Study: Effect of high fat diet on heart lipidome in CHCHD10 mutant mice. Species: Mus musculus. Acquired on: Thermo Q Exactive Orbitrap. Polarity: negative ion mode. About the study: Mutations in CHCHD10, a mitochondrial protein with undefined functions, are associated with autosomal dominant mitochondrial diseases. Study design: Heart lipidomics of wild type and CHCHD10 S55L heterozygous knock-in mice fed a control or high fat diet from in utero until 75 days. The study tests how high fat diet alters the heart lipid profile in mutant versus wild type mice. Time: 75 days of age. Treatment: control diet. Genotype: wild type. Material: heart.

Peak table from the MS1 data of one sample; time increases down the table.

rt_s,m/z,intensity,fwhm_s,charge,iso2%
1036,1478.0218,4.8e5,8,1,46
1036,1530.0845,2.9e5,8,-,-
1036,723.5173,2.1e5,10,1,-
1036,709.5010,1.2e5,8,-,-
1036,690.0046,8.2e4,14,2,-
1036,741.5487,5.1e4,7,-,-
1038,899.5654,3.7e5,12,1,-
1038,895.5803,1.2e5,18,-,-
1038,809.5115,1.1e5,7,-,-
1038,1597.1056,1.1e5,12,-,-
1038,777.5570,1.1e5,9,-,-
1038,1571.0932,1.1e5,14,-,-
1038,650.9490,4.8e4,8,-,-
1039,1528.0371,3.1e5,10,-,-
1039,696.4969,2.1e5,9,-,-
1039,823.5490,2.1e5,9,-,-
1039,778.5305,1.8e5,10,-,-
1039,1526.0305,1.3e5,5,-,-
1040,708.4972,3.0e5,12,-,-
1040,982.5346,1.4e5,12,-,-
1040,936.5370,1.4e5,12,-,-
1041,904.6078,5.5e5,9,1,-
1041,1522.0832,4.6e5,15,1,-
1041,1556.1037,3.7e5,9,1,62
1041,1582.1121,1.5e5,14,1,-
1041,937.5840,1.4e5,5,-,-
1041,734.5373,1.3e5,7,-,-
1041,213.1465,1.2e5,7,-,-
1041,930.5815,1.1e5,7,-,-
1041,213.3975,4.7e4,10,-,-
1042,744.5632,4.5e5,8,1,-
1042,561.5227,3.6e5,10,1,-
1042,793.5550,3.3e5,16,-,-
1042,827.5197,2.8e5,14,-,-
1042,1552.0413,2.6e5,8,1,94
1042,848.4849,1.9e5,9,-,-
1042,1598.1156,1.8e5,10,-,-
1042,900.4992,1.7e5,7,-,-
1042,578.5126,1.6e5,11,-,-
1042,1513.0468,1.3e5,10,1,-
